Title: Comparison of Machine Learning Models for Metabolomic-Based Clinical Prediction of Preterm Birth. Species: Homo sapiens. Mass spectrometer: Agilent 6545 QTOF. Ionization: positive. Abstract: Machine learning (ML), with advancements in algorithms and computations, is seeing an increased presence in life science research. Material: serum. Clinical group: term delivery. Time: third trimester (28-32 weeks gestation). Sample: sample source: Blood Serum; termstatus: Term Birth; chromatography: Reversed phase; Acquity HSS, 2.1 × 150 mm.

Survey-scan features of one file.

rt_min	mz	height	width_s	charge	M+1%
1.28	104.070	5.5e2	7	-	-
1.28	112.050	5.4e2	3	-	-
1.28	139.050	2.5e3	4	-	-
1.28	316.136	1.4e3	4	-	-
1.28	143.032	1.3e3	7	-	-
1.28	226.106	1.2e3	4	-	-
1.28	139.074	1.1e3	5	-	-
1.28	212.089	9.8e2	10	-	-
1.28	89.070	9.3e2	5	-	-
1.28	217.097	9.0e2	4	-	-
1.28	162.076	7.8e2	3	-	-
1.28	277.089	6.6e2	4	-	-
1.28	226.045	6.1e2	6	-	-
1.28	303.030	6.0e2	5	-	-
1.28	211.107	5.7e2	5	-	-
1.28	214.141	5.6e2	5	-	-
1.28	128.106	5.5e2	3	-	-
1.29	305.119	1.5e3	6	-	-
1.29	233.099	1.3e3	7	-	-
1.29	174.991	1.3e3	8	-	-
1.29	212.127	6.2e2	4	-	-
1.29	110.974	5.3e2	9	-	-
1.29	162.017	1.2e3	8	-	-
1.29	184.058	1.1e3	12	-	-
1.29	175.109	1.1e3	6	-	-
1.29	337.145	9.8e2	5	-	-
1.29	185.041	6.5e2	7	-	-
1.29	176.549	6.4e2	6	-	-
1.29	219.017	5.6e2	5	-	-
1.30	276.215	3.1e3	5	1	16
1.30	245.099	2.4e3	8	-	-
1.30	138.052	2.0e3	9	-	-
1.30	261.093	1.8e3	8	-	-
1.30	323.027	1.1e3	6	-	-
1.30	209.089	1.0e3	7	-	-
1.30	226.068	7.4e2	9	-	-
1.30	170.012	6.7e2	7	-	-
1.30	125.071	5.3e2	5	-	-
1.30	214.068	3.9e3	8	-	-
1.30	221.032	3.0e3	8	-	-
1.30	245.063	6.9e2	5	-	-
1.31	159.063	2.1e3	9	-	-
1.31	201.072	1.5e3	17	-	-
1.31	193.974	7.9e2	5	-	-
1.31	260.043	5.9e2	5	-	-
1.31	130.525	6.0e2	6	-	-
1.31	234.999	5.9e2	5	-	-
1.32	111.020	5.6e2	12	-	-
1.33	176.030	8.8e2	8	-	-
1.33	244.993	2.3e3	7	-	-
1.33	186.074	1.2e3	3	-	-
1.34	337.040	1.5e3	12	-	-
1.35	357.007	6.5e2	5	-	-
1.36	229.068	4.0e3	9	-	-
1.37	115.075	6.8e2	9	-	-
1.37	201.091	5.4e2	9	-	-
1.38	69.069	5.5e2	7	-	-
1.39	213.036	2.3e3	6	-	-
1.39	176.066	9.2e2	8	-	-
1.39	161.030	5.5e2	19	-	-
1.41	286.043	6.2e2	10	-	-
1.42	112.530	1.3e3	15	-	-
1.44	259.024	8.2e2	13	-	-
1.45	269.053	2.0e3	12	-	-
1.45	112.990	8.4e2	15	-	-
1.45	158.050	6.3e2	6	-	-
1.45	238.012	6.1e2	14	-	-
1.45	137.019	8.5e2	15	-	-
1.46	165.062	6.3e2	5	-	-
1.46	104.039	5.4e2	13	-	-
1.46	244.080	9.2e2	10	-	-
1.47	66.004	1.7e3	17	-	-
1.47	191.971	6.5e2	12	-	-
1.47	158.963	4.2e3	14	-	-
1.47	133.033	4.2e3	5	-	-
1.47	117.054	1.1e3	5	-	-
1.47	146.117	7.6e2	5	-	-
1.48	219.017	7.0e2	6	-	-
1.49	94.504	1.0e3	15	-	-
1.49	172.059	1.6e3	6	-	-
1.50	188.000	1.0e3	13	-	-
1.50	143.117	7.1e2	7	-	-
1.51	208.058	7.0e2	5	-	-
1.51	224.127	8.4e2	7	-	-
1.52	228.084	2.2e3	10	-	-
1.52	175.059	6.7e2	6	-	-
1.52	215.088	3.0e3	8	-	-
1.52	249.027	1.3e3	5	-	-
1.52	327.190	9.1e2	10	-	-
1.52	162.997	8.5e2	6	-	-
1.53	213.123	2.7e3	6	1	13
1.53	201.030	9.9e2	5	-	-
1.53	176.029	8.5e2	5	-	-
1.54	240.122	5.7e2	6	-	-
1.55	196.096	6.4e2	8	-	-
1.55	216.054	1.3e3	7	-	-
1.55	291.069	1.0e3	6	-	-
1.56	316.135	3.2e3	6	1	13
1.56	250.104	1.1e3	5	-	-
1.56	179.048	7.2e2	4	-	-
1.56	282.190	9.4e2	6	-	-
1.57	285.177	8.7e2	3	-	-
1.57	262.096	1.6e3	7	-	-
1.57	191.023	6.4e2	7	-	-
1.57	366.142	6.0e2	6	-	-
1.58	154.083	3.2e3	5	-	-
1.58	280.091	1.5e3	7	-	-
1.58	365.140	1.3e3	8	-	-
1.58	312.119	1.0e3	6	-	-
1.58	393.189	9.7e2	4	-	-
1.58	100.075	5.5e2	14	-	-
1.59	176.066	3.8e3	6	1	10
1.59	232.026	5.4e2	7	-	-
1.59	155.081	3.6e3	6	1	10
1.60	128.070	1.8e3	7	-	-
1.60	242.099	8.6e2	11	-	-
1.61	108.042	3.1e3	6	-	-
1.61	163.047	1.7e3	7	-	-
1.61	148.096	6.9e2	6	-	-
1.61	261.093	4.1e3	7	-	-
1.61	102.127	9.1e2	7	-	-
1.61	109.076	9.0e2	5	-	-
1.61	298.175	5.6e2	6	-	-
1.62	258.095	7.6e2	5	-	-
1.63	232.128	1.1e3	7	-	-
1.64	98.060	7.1e2	6	-	-
1.65	138.053	1.3e3	8	-	-
1.66	167.079	1.4e3	11	-	-
1.66	234.133	6.6e2	11	-	-
1.67	289.149	1.2e3	6	-	-
1.67	251.136	9.6e2	6	-	-
1.67	147.047	6.2e2	6	-	-
1.67	164.073	5.4e2	6	-	-
1.69	241.068	2.3e3	7	-	-
1.70	150.052	1.7e3	10	-	-
1.70	203.088	1.7e3	6	-	-
1.71	86.517	1.9e3	53	-	-
1.71	185.041	8.1e2	9	-	-
1.72	204.123	2.0e3	6	-	-
1.72	187.058	2.6e3	7	-	-
1.73	153.065	2.7e3	8	-	-
1.73	88.076	1.4e3	6	-	-
1.73	164.107	7.6e2	9	-	-
1.73	247.105	5.6e2	7	-	-
1.73	245.099	2.7e3	9	-	-
1.73	185.078	2.3e3	6	-	-
1.74	200.127	1.3e3	6	-	-
1.74	225.122	9.7e2	7	-	-
1.75	146.117	1.2e3	5	-	-
1.75	152.069	3.6e3	9	-	-
1.75	184.058	2.5e3	6	-	-
1.75	182.985	1.0e3	88	-	-
1.75	165.063	1.0e3	6	-	-
1.75	173.043	6.6e2	6	-	-
1.76	175.059	3.6e3	5	-	-
1.76	88.932	7.4e2	73	-	-
1.76	323.064	8.6e2	5	-	-
1.76	240.083	8.6e2	14	-	-
1.76	318.150	6.9e2	8	-	-
1.76	179.079	6.7e2	10	-	-
1.77	162.036	2.5e3	5	-	-
1.77	237.034	1.8e3	6	-	-
1.77	183.062	6.3e2	13	-	-
1.77	197.078	8.3e2	6	-	-
1.77	214.075	6.1e2	6	-	-
1.78	193.997	1.6e3	58	-	-
1.78	284.111	8.5e2	23	-	-
1.78	242.064	5.7e2	12	-	-
1.78	155.068	2.1e3	5	-	-
1.78	227.052	1.2e3	11	-	-
1.78	184.028	8.3e2	6	-	-
1.78	135.101	5.3e2	5	-	-
1.79	189.008	3.5e3	5	1	10
1.79	113.963	3.2e3	57	-	-
1.79	170.078	1.1e3	8	-	-
1.79	109.023	1.0e3	6	-	-
1.79	166.047	7.6e2	6	-	-
1.79	69.033	7.4e2	6	-	-
1.79	327.094	7.2e2	7	-	-
1.79	87.028	5.8e2	5	-	-
1.79	275.046	5.7e2	5	-	-
1.79	217.038	5.4e2	6	-	-
1.79	131.001	2.6e3	9	-	-
1.79	166.017	1.2e3	5	-	-
1.79	190.045	8.6e2	7	-	-
1.79	269.030	7.5e2	4	-	-
1.79	395.058	5.5e2	3	-	-
1.80	133.051	3.1e3	5	-	-
1.80	72.937	1.5e3	77	-	-
1.80	219.053	1.2e3	5	-	-
1.80	361.076	9.5e2	5	-	-
1.80	169.057	6.2e2	2	-	-
1.81	124.990	3.3e3	5	-	-
1.81	107.541	8.8e2	5	-	-
1.81	247.048	7.3e2	4	-	-
1.82	97.991	8.1e2	6	-	-
1.82	255.083	7.2e2	13	-	-
1.82	303.035	7.1e2	9	-	-
1.83	190.107	9.4e2	9	-	-
1.83	299.106	6.6e2	5	-	-
